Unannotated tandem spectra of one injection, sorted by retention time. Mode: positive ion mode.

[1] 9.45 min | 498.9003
119.087 / 154
158.964 / 999
226.952 / 733
228.959 / 174
285.172 / 177
298.914 / 174
421.254 / 158
458.331 / 174
496.337 / 293
497.344 / 181

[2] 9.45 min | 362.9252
90.976 / 245
135.075 / 245
158.965 / 999
209.127 / 265
226.947 / 189
251.128 / 98
303.151 / 175
307.175 / 98
359.664 / 196
361.216 / 224

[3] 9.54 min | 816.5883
146.979 / 219
184.072 / 999
399.204 / 248
403.315 / 272
441.302 / 215
751.548 / 256
757.513 / 390
759.520 / 309
814.600 / 272
816.590 / 402

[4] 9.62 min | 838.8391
158.972 / 111
184.073 / 999
226.951 / 431
339.184 / 119
362.925 / 306
430.911 / 306
498.903 / 143
682.666 / 109
767.570 / 129
835.655 / 129

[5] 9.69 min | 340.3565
97.064 / 314
102.087 / 330
114.095 / 419
123.121 / 346
130.117 / 379
140.112 / 274
170.818 / 290
191.124 / 306
257.268 / 306
340.356 / 999

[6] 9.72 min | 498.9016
123.048 / 185
158.962 / 939
185.892 / 185
197.076 / 218
225.132 / 193
226.949 / 999
248.939 / 302
457.318 / 193
464.509 / 189
496.363 / 210

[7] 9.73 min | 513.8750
199.057 / 139
200.953 / 170
212.970 / 156
226.948 / 139
309.907 / 173
320.860 / 139
419.236 / 139
471.423 / 142
511.364 / 166
513.875 / 999

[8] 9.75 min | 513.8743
55.038 / 136
226.929 / 177
226.950 / 155
228.228 / 168
257.261 / 161
280.880 / 177
374.876 / 133
478.498 / 130
478.767 / 145
513.879 / 999

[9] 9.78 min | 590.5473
177.106 / 201
235.131 / 194
252.871 / 242
283.266 / 619
284.295 / 999
298.911 / 194
312.325 / 492
338.342 / 451
339.163 / 194
590.548 / 861

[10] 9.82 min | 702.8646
184.072 / 439
226.951 / 999
227.953 / 187
247.207 / 162
280.277 / 151
327.288 / 148
339.281 / 154
362.927 / 305
430.914 / 171
559.501 / 176

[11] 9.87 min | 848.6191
184.071 / 263
226.948 / 428
278.186 / 241
351.888 / 238
778.568 / 278
782.503 / 644
783.516 / 359
784.588 / 999
785.583 / 326
785.597 / 359

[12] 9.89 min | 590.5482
123.113 / 121
191.077 / 117
283.263 / 592
284.294 / 999
285.298 / 207
312.323 / 652
313.327 / 259
338.343 / 728
524.397 / 119
590.546 / 704

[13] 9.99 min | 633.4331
158.964 / 307
226.950 / 999
228.950 / 106
241.067 / 100
362.929 / 165
521.314 / 135
533.421 / 84
545.236 / 87
631.511 / 106
633.435 / 751

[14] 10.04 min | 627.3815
211.082 / 322
283.268 / 344
311.294 / 514
340.355 / 474
538.819 / 418
624.630 / 920
625.378 / 531
625.489 / 406
625.636 / 841
627.374 / 999

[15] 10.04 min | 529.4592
170.063 / 235
205.077 / 260
226.951 / 225
242.241 / 235
283.260 / 225
372.186 / 240
458.426 / 230
483.404 / 240
526.348 / 220
529.454 / 999

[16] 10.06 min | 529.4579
60.051 / 371
117.056 / 391
129.069 / 351
137.961 / 344
140.143 / 419
184.071 / 338
373.311 / 364
520.455 / 371
527.438 / 486
529.456 / 999

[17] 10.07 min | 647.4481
129.071 / 128
158.961 / 141
199.108 / 126
226.951 / 244
227.099 / 128
242.919 / 241
272.174 / 128
423.203 / 226
535.324 / 177
647.448 / 999

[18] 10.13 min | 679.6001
111.133 / 319
115.088 / 375
158.962 / 606
226.952 / 437
246.847 / 343
270.975 / 481
379.329 / 680
617.531 / 368
677.433 / 343
679.597 / 999

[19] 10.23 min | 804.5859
184.074 / 582
226.952 / 646
362.920 / 259
430.913 / 319
497.810 / 238
733.490 / 221
801.549 / 276
801.597 / 497
802.578 / 999
804.590 / 736

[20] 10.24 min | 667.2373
175.155 / 578
177.114 / 602
200.959 / 662
205.176 / 566
226.947 / 795
262.958 / 722
362.926 / 734
407.264 / 578
430.909 / 999
665.581 / 698

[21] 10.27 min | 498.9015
93.893 / 79
109.873 / 89
122.016 / 131
127.988 / 85
130.905 / 95
158.964 / 999
185.120 / 133
226.951 / 503
227.955 / 83
496.826 / 91

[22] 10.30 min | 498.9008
158.962 / 999
159.966 / 131
226.952 / 574
230.938 / 122
231.025 / 117
237.108 / 128
285.240 / 143
290.121 / 119
376.820 / 140
454.299 / 131

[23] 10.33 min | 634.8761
135.974 / 80
158.965 / 172
225.078 / 97
226.951 / 999
227.953 / 85
262.114 / 77
328.320 / 87
362.926 / 121
570.477 / 77
599.331 / 79

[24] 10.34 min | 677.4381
115.085 / 446
243.090 / 415
271.227 / 400
379.333 / 423
397.337 / 999
430.907 / 469
437.276 / 400
562.354 / 476
675.432 / 577
677.441 / 876

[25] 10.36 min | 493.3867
92.109 / 165
120.997 / 160
131.174 / 154
269.136 / 305
381.262 / 999
382.270 / 349
390.211 / 151
421.238 / 163
491.335 / 163
493.383 / 773

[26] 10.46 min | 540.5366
132.094 / 313
226.951 / 545
256.265 / 809
276.289 / 349
286.309 / 429
312.293 / 300
402.653 / 368
475.210 / 313
538.332 / 374
540.530 / 999

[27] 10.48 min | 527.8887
135.050 / 292
144.979 / 248
226.948 / 409
249.178 / 309
303.235 / 292
431.216 / 260
494.263 / 298
525.354 / 458
525.450 / 436
527.889 / 999

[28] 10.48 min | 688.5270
216.924 / 292
219.212 / 306
226.951 / 284
311.253 / 999
312.255 / 284
325.278 / 671
378.274 / 292
685.437 / 481
686.439 / 492
686.618 / 219

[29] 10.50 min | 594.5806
230.956 / 93
283.198 / 88
283.264 / 422
284.266 / 148
300.884 / 94
328.198 / 86
338.343 / 525
339.340 / 180
357.368 / 88
594.578 / 999

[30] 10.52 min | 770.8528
158.961 / 152
184.074 / 107
207.998 / 115
226.951 / 999
362.929 / 385
430.911 / 316
564.545 / 98
767.497 / 103
767.586 / 124
767.726 / 107

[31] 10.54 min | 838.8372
123.119 / 175
184.073 / 634
206.806 / 178
226.949 / 737
294.936 / 194
362.928 / 689
430.911 / 999
431.915 / 181
498.904 / 401
566.893 / 210

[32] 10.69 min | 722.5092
121.101 / 300
149.135 / 311
164.013 / 640
184.068 / 546
279.268 / 300
359.257 / 999
685.450 / 359
707.516 / 294
719.503 / 435
720.540 / 300

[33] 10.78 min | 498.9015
158.964 / 999
159.970 / 172
197.076 / 143
226.949 / 612
239.122 / 163
276.203 / 130
309.201 / 143
485.362 / 124
496.286 / 140
497.267 / 133

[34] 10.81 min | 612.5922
123.042 / 286
135.003 / 292
226.956 / 253
277.119 / 281
283.271 / 247
284.298 / 253
285.260 / 421
447.285 / 264
582.386 / 270
612.592 / 999

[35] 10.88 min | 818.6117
158.965 / 278
213.164 / 283
226.948 / 749
440.388 / 289
465.200 / 283
465.230 / 289
805.536 / 339
805.567 / 311
816.550 / 278
818.610 / 999

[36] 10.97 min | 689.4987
311.258 / 842
312.263 / 367
547.503 / 400
618.595 / 464
619.528 / 367
620.531 / 454
686.444 / 519
686.600 / 351
687.437 / 421
689.492 / 999

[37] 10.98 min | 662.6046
161.128 / 213
226.949 / 404
274.108 / 234
291.115 / 223
300.915 / 229
367.138 / 229
598.601 / 420
603.506 / 234
621.354 / 218
662.606 / 999

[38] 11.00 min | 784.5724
184.074 / 639
185.080 / 268
226.946 / 999
226.978 / 297
261.094 / 302
279.084 / 385
297.096 / 327
353.154 / 268
781.622 / 292
782.698 / 361

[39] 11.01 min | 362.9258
90.973 / 343
158.964 / 999
159.967 / 372
226.946 / 715
235.088 / 450
252.913 / 333
275.169 / 401
318.276 / 333
322.344 / 421
361.266 / 470

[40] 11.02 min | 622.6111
158.963 / 285
216.922 / 218
226.952 / 587
227.811 / 174
311.297 / 688
313.333 / 232
314.342 / 168
338.338 / 497
619.393 / 197
622.615 / 999

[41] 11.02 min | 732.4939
184.073 / 320
226.949 / 955
258.965 / 302
362.929 / 289
465.217 / 289
537.528 / 295
598.522 / 528
657.568 / 295
695.842 / 302
732.486 / 999

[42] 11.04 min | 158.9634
108.607 / 239
133.074 / 326
145.073 / 999

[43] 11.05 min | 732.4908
184.073 / 512
191.179 / 384
226.949 / 975
248.162 / 323
339.299 / 353
362.921 / 542
397.236 / 323
598.511 / 554
599.508 / 390
732.490 / 999

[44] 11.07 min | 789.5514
127.146 / 329
184.071 / 600
226.949 / 930
259.131 / 329
362.923 / 855
430.904 / 427
501.318 / 323
729.489 / 421
730.475 / 358
789.548 / 999

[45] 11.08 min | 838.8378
184.075 / 239
226.950 / 999
294.938 / 198
362.925 / 722
430.910 / 819
432.917 / 231
498.897 / 418
634.864 / 170
703.510 / 172
704.527 / 176

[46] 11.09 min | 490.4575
140.954 / 263
158.924 / 335
158.967 / 502
162.936 / 269
200.145 / 311
249.175 / 263
279.192 / 311
284.069 / 287
474.335 / 263
490.455 / 999

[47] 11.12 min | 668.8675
135.018 / 427
158.965 / 633
226.950 / 923
283.261 / 534
311.304 / 823
362.927 / 549
505.451 / 397
582.372 / 503
663.642 / 389
666.641 / 999

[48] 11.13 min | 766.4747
120.966 / 102
184.072 / 192
221.219 / 102
226.951 / 999
294.936 / 198
362.928 / 352
430.915 / 417
703.509 / 145
710.504 / 105
766.476 / 422

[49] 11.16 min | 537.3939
133.984 / 285
140.067 / 273
277.159 / 279
284.296 / 324
311.292 / 324
330.013 / 285
483.291 / 318
534.331 / 285
535.341 / 474
537.395 / 999

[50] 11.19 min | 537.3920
129.986 / 999
158.957 / 351
187.147 / 375
264.929 / 382
311.299 / 406
331.167 / 468
402.174 / 367
453.011 / 437
506.806 / 375
537.397 / 367

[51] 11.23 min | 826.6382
162.129 / 394
162.147 / 431
164.140 / 598
184.074 / 431
219.857 / 515
375.242 / 424
430.085 / 416
641.182 / 416
767.470 / 590
826.632 / 999

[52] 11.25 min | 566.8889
74.088 / 55
79.019 / 60
115.858 / 53
158.962 / 302
226.950 / 999
284.301 / 95
285.295 / 63
312.294 / 79
362.919 / 54
367.192 / 51

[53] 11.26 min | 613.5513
203.065 / 224
270.970 / 403
283.261 / 239
283.290 / 268
312.332 / 432
407.211 / 229
503.524 / 283
545.241 / 224
611.594 / 253
613.555 / 999

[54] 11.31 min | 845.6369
158.963 / 918
198.136 / 756
226.954 / 661
235.126 / 756
319.255 / 689
362.930 / 851
430.919 / 742
500.364 / 999
507.137 / 702
843.572 / 824

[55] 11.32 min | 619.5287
158.965 / 134
226.951 / 132
311.294 / 767
312.321 / 155
313.328 / 213
338.338 / 999
339.340 / 211
341.307 / 114
617.477 / 103
619.526 / 496

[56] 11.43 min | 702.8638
131.941 / 52
158.964 / 129
161.038 / 56
184.076 / 89
195.026 / 57
226.952 / 999
227.959 / 53
294.941 / 150
362.927 / 318
430.913 / 165

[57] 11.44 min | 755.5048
95.089 / 241
157.084 / 266
158.973 / 256
184.073 / 461
269.223 / 251
367.310 / 271
619.531 / 999
620.528 / 497
621.519 / 343
753.662 / 251

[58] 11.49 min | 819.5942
184.077 / 379
226.953 / 318
430.916 / 271
475.943 / 266
570.871 / 394
658.640 / 440
758.532 / 343
804.558 / 338
817.583 / 456
819.601 / 999

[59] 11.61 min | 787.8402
137.833 / 521
184.069 / 999
227.951 / 601
242.928 / 495
379.912 / 539
430.910 / 752
447.904 / 575
727.475 / 619
729.476 / 981
785.567 / 583

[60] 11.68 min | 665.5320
226.950 / 734
283.259 / 292
309.291 / 270
311.293 / 645
338.339 / 243
362.922 / 354
430.916 / 345
662.488 / 243
662.604 / 296
665.530 / 999

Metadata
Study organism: Bryozoan and Tunicates
Instrument: maXis
Study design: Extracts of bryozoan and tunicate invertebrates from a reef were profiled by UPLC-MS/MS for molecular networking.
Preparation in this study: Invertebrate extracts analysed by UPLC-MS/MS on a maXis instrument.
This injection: method: UPLC-MS/MS, maXis; material: invertebrate extract (bryozoan or tunicate)
Data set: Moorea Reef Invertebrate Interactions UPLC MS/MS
